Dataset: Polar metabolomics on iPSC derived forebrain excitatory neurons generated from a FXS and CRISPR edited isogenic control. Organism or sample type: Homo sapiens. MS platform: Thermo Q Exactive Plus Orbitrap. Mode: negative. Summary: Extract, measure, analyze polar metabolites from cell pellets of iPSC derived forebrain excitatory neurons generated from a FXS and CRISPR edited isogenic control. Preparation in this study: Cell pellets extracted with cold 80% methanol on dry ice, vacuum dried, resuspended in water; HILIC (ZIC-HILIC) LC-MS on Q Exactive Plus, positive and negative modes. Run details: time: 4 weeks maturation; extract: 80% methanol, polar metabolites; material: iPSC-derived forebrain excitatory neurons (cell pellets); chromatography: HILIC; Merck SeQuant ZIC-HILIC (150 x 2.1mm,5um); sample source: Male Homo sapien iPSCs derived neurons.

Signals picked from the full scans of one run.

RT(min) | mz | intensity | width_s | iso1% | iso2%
5.87 | 130.082 | 3.0e5 | 11 | - | -
5.87 | 118.050 | 2.8e5 | 9 | - | -
5.89 | 106.040 | 1.0e7 | 11 | - | -
5.89 | 83.024 | 1.9e6 | 6 | - | -
5.89 | 91.029 | 1.3e6 | 13 | - | -
5.89 | 148.051 | 9.7e5 | 7 | - | -
5.89 | 81.044 | 5.3e5 | 6 | - | -
5.96 | 148.043 | 6.1e5 | 16 | - | -
5.96 | 118.050 | 4.1e5 | 10 | - | -
5.99 | 130.040 | 7.0e5 | 6 | - | -
5.99 | 497.173 | 2.2e6 | 14 | 19 | 9
6.01 | 203.082 | 6.2e6 | 17 | 11 | -
6.01 | 411.057 | 3.4e5 | 8 | 17 | 9
6.03 | 80.964 | 3.8e5 | 88 | - | -
6.03 | 463.164 | 2.7e5 | 10 | - | -
6.06 | 130.040 | 1.0e6 | 16 | 9 | 11
6.06 | 120.056 | 1.0e6 | 28 | 8 | 6
6.06 | 133.051 | 8.4e5 | 27 | 7 | -
6.06 | 90.008 | 6.5e5 | 23 | - | -
6.06 | 322.069 | 4.7e5 | 9 | 9 | 4
6.08 | 107.035 | 5.3e6 | 26 | - | -
6.08 | 109.039 | 2.4e6 | 40 | 8 | -
6.08 | 83.024 | 2.0e6 | 19 | - | -
6.08 | 91.029 | 1.4e6 | 17 | - | -
6.08 | 148.051 | 1.0e6 | 20 | - | -
6.08 | 92.024 | 9.1e5 | 27 | - | -
6.08 | 134.035 | 9.1e5 | 16 | - | -
6.08 | 136.051 | 8.7e5 | 24 | 7 | -
6.08 | 122.035 | 8.5e5 | 27 | - | -
6.08 | 82.028 | 8.4e5 | 35 | - | -
6.08 | 105.045 | 7.8e5 | 34 | 7 | -
6.08 | 124.050 | 5.9e5 | 27 | - | -
6.08 | 93.008 | 4.4e5 | 23 | - | -
6.08 | 121.040 | 3.9e5 | 26 | - | -
6.11 | 116.034 | 2.9e5 | 19 | - | -
6.11 | 416.098 | 1.4e6 | 20 | - | -
6.13 | 146.045 | 2.3e6 | 16 | 6 | -
6.15 | 106.980 | 3.5e5 | 50 | - | -
6.23 | 82.040 | 5.4e5 | 27 | - | -
6.23 | 134.046 | 4.0e5 | 40 | - | -
6.25 | 86.023 | 3.0e5 | 42 | - | -
6.32 | 204.089 | 5.9e5 | 56 | - | -
6.32 | 75.007 | 4.0e5 | 69 | - | -
6.37 | 166.053 | 1.1e6 | 37 | - | -
6.37 | 83.024 | 9.6e5 | 9 | 4 | -
6.37 | 91.029 | 8.2e5 | 7 | - | -
6.37 | 121.051 | 7.4e5 | 16 | - | -
6.37 | 134.046 | 3.8e5 | 30 | - | -
6.47 | 91.029 | 7.3e5 | 4 | - | -
6.49 | 93.033 | 5.2e5 | 40 | - | -
6.59 | 255.133 | 3.3e5 | 13 | 14 | -
6.61 | 121.051 | 7.1e5 | 6 | - | -
6.61 | 81.044 | 5.6e5 | 48 | - | -
6.64 | 83.024 | 1.1e6 | 14 | - | -
6.64 | 91.029 | 7.8e5 | 12 | - | -
6.66 | 116.071 | 2.9e7 | 16 | 6 | -
6.73 | 121.051 | 6.4e5 | 11 | - | -
6.78 | 115.058 | 5.9e5 | 6 | - | -
6.83 | 76.969 | 6.5e5 | 107 | - | -
6.85 | 94.979 | 2.5e6 | 98 | - | -
6.86 | 237.124 | 7.6e5 | 51 | 13 | -
6.88 | 83.024 | 6.6e5 | 7 | - | -
6.88 | 121.051 | 5.5e5 | 6 | - | -
6.88 | 114.051 | 3.1e5 | 13 | - | -
6.90 | 172.957 | 5.2e5 | 74 | - | -
6.90 | 169.097 | 4.3e5 | 30 | 11 | -
6.92 | 114.055 | 4.3e7 | 16 | 0 | -
6.92 | 115.058 | 2.4e6 | 14 | - | -
6.97 | 91.029 | 5.9e5 | 7 | - | -
6.97 | 202.048 | 4.7e5 | 17 | 12 | -
7.00 | 180.066 | 4.9e6 | 13 | 9 | -
7.00 | 383.123 | 3.4e5 | 10 | 21 | -
7.07 | 106.040 | 7.8e6 | 20 | - | -
7.07 | 216.099 | 6.2e6 | 19 | 9 | 2
7.07 | 109.040 | 1.7e6 | 23 | - | -
7.07 | 83.024 | 1.3e6 | 14 | 3 | -
7.07 | 121.051 | 9.5e5 | 19 | 7 | -
7.07 | 91.029 | 9.4e5 | 14 | 7 | -
7.07 | 118.040 | 8.6e5 | 17 | - | -
7.07 | 122.035 | 8.1e5 | 10 | - | -
7.07 | 148.051 | 7.6e5 | 20 | 8 | -
7.07 | 130.040 | 7.6e5 | 13 | 8 | 12
7.07 | 92.024 | 7.1e5 | 16 | - | -
7.07 | 82.028 | 5.2e5 | 36 | - | -
7.07 | 108.019 | 4.1e5 | 10 | - | -
7.07 | 107.024 | 3.4e5 | 20 | - | -
7.09 | 170.996 | 5.3e5 | 27 | - | -
7.16 | 136.051 | 3.6e5 | 13 | - | -
7.21 | 93.033 | 4.5e5 | 9 | - | -
7.24 | 135.029 | 1.2e6 | 7 | - | -
7.31 | 164.038 | 2.9e5 | 6 | - | -
7.40 | 164.038 | 7.5e5 | 7 | - | -
7.45 | 83.024 | 8.2e5 | 22 | - | -
7.45 | 91.029 | 6.1e5 | 23 | - | -
7.45 | 136.051 | 3.9e5 | 20 | - | -
7.48 | 78.918 | 6.3e5 | 7 | - | -
7.48 | 215.032 | 4.5e5 | 14 | - | -
7.48 | 134.035 | 4.3e5 | 33 | 7 | -
7.52 | 162.838 | 6.9e6 | 6 | - | -
7.52 | 160.841 | 6.6e6 | 6 | - | -
7.52 | 197.807 | 3.6e6 | 6 | - | -
7.52 | 195.810 | 2.7e6 | 6 | - | -
7.52 | 199.804 | 1.6e6 | 6 | - | -
7.52 | 201.801 | 3.2e5 | 6 | - | -
7.55 | 80.915 | 7.5e5 | 17 | - | -
7.55 | 293.176 | 3.8e5 | 14 | 17 | 2
7.55 | 328.169 | 2.8e5 | 13 | 20 | 37
7.57 | 135.029 | 2.2e6 | 7 | - | -
7.57 | 208.934 | 2.1e6 | 12 | - | -
7.57 | 164.038 | 7.9e5 | 13 | - | -
7.57 | 210.931 | 7.8e5 | 12 | - | -
7.57 | 78.918 | 6.8e5 | 10 | - | -
7.57 | 330.919 | 3.1e5 | 10 | 24 | 36
7.57 | 258.921 | 2.8e5 | 13 | - | -
7.57 | 103.002 | 2.8e5 | 12 | - | -
7.60 | 106.040 | 3.5e6 | 20 | - | -
7.60 | 312.909 | 4.2e5 | 12 | 25 | 37
7.60 | 245.043 | 4.6e5 | 10 | 9 | -
7.62 | 138.874 | 3.9e5 | 13 | - | -
7.62 | 136.876 | 3.4e5 | 12 | - | -
7.63 | 286.912 | 8.8e5 | 14 | - | -
7.64 | 292.104 | 1.4e6 | 9 | 10 | 2
7.64 | 122.071 | 1.2e6 | 10 | 7 | -
7.64 | 80.964 | 9.8e5 | 17 | - | -
7.64 | 285.046 | 6.6e5 | 13 | 5 | -
7.64 | 166.061 | 4.7e5 | 12 | 8 | -
7.64 | 169.097 | 4.2e5 | 22 | 11 | -
7.64 | 198.954 | 3.7e5 | 23 | - | -
7.64 | 288.909 | 3.6e5 | 16 | - | -
7.64 | 202.038 | 3.3e5 | 10 | - | -
7.67 | 232.924 | 1.2e6 | 23 | - | -
7.67 | 280.104 | 5.6e5 | 12 | 14 | -
7.69 | 217.048 | 6.0e6 | 23 | 7 | 36
7.69 | 96.968 | 3.6e6 | 10 | - | -
7.72 | 94.924 | 1.9e6 | 23 | - | -
7.72 | 181.071 | 1.2e6 | 25 | 8 | -
7.72 | 78.958 | 7.5e5 | 16 | - | -
7.74 | 246.057 | 4.7e5 | 22 | - | -
7.77 | 96.968 | 4.1e6 | 6 | - | -
7.77 | 98.966 | 1.3e6 | 22 | - | -
7.77 | 128.932 | 8.1e5 | 33 | - | -
7.81 | 75.007 | 6.9e5 | 46 | - | -
7.84 | 130.888 | 3.4e6 | 16 | 11 | 45
7.84 | 128.891 | 3.1e6 | 15 | 12 | -
7.84 | 146.866 | 9.2e5 | 16 | - | -
7.84 | 144.869 | 8.7e5 | 16 | - | -
7.84 | 142.050 | 5.9e5 | 13 | - | -
7.84 | 82.945 | 3.9e5 | 40 | - | -
7.84 | 96.921 | 3.5e5 | 22 | - | -
7.84 | 148.863 | 3.2e5 | 16 | - | -
7.86 | 92.927 | 2.7e6 | 23 | - | -
7.86 | 162.841 | 1.6e6 | 22 | - | -
7.86 | 164.839 | 1.5e6 | 19 | - | -
7.86 | 117.018 | 7.7e5 | 14 | 9 | -
7.86 | 166.835 | 6.4e5 | 19 | - | -
7.89 | 128.034 | 1.9e6 | 20 | 6 | -
7.89 | 163.839 | 1.1e6 | 27 | - | -
7.89 | 165.836 | 1.0e6 | 27 | - | -
7.89 | 172.957 | 4.3e5 | 25 | - | -
7.89 | 211.973 | 3.7e5 | 6 | - | -
7.89 | 167.833 | 3.1e5 | 26 | - | -
7.89 | 213.971 | 2.7e5 | 6 | - | -
7.91 | 126.935 | 1.1e6 | 35 | - | -
7.91 | 210.931 | 6.0e5 | 7 | - | -
7.91 | 84.942 | 2.9e5 | 32 | - | -
7.92 | 308.099 | 2.2e6 | 6 | 12 | 2
7.92 | 293.176 | 3.1e5 | 12 | - | -
7.92 | 377.086 | 3.0e5 | 16 | 13 | -
7.93 | 215.032 | 2.0e7 | 13 | 6 | 35
7.93 | 237.124 | 6.8e5 | 43 | 17 | -
7.93 | 134.894 | 4.8e5 | 16 | - | -
7.93 | 132.867 | 4.1e5 | 36 | - | -
7.94 | 246.922 | 4.0e5 | 10 | - | -
7.96 | 142.050 | 9.9e5 | 9 | 8 | -
7.96 | 72.008 | 3.2e5 | 9 | - | -
7.98 | 197.807 | 3.8e5 | 10 | - | -
7.98 | 118.040 | 2.8e5 | 7 | - | -
7.98 | 195.810 | 2.7e5 | 10 | - | -
8.03 | 74.023 | 2.4e6 | 20 | 2 | -
8.03 | 176.009 | 7.7e5 | 16 | 6 | 33
8.03 | 109.040 | 6.8e5 | 10 | - | -
8.03 | 91.029 | 3.7e5 | 10 | - | -
8.05 | 118.050 | 2.6e7 | 20 | 4 | -
8.05 | 195.050 | 1.8e6 | 16 | 6 | -
8.05 | 130.086 | 1.7e6 | 56 | - | -
8.05 | 72.008 | 4.5e5 | 10 | - | -
8.10 | 88.039 | 1.8e6 | 6 | - | -
8.10 | 259.091 | 9.7e5 | 9 | 9 | 1
8.10 | 165.040 | 3.5e5 | 17 | - | -
8.13 | 154.061 | 7.9e5 | 6 | - | -
8.15 | 298.115 | 2.1e6 | 14 | - | -
8.15 | 271.103 | 4.0e5 | 9 | 9 | -
8.17 | 130.050 | 1.7e6 | 14 | 5 | -
8.17 | 171.006 | 4.3e5 | 13 | - | -
8.20 | 88.039 | 3.7e6 | 6 | 3 | -
8.20 | 107.035 | 3.2e6 | 22 | 4 | -
8.20 | 132.056 | 1.4e6 | 23 | 8 | -
8.20 | 145.051 | 1.3e6 | 22 | 7 | 3
8.20 | 109.039 | 1.2e6 | 9 | 7 | -
8.20 | 131.035 | 9.9e5 | 22 | 6 | 21
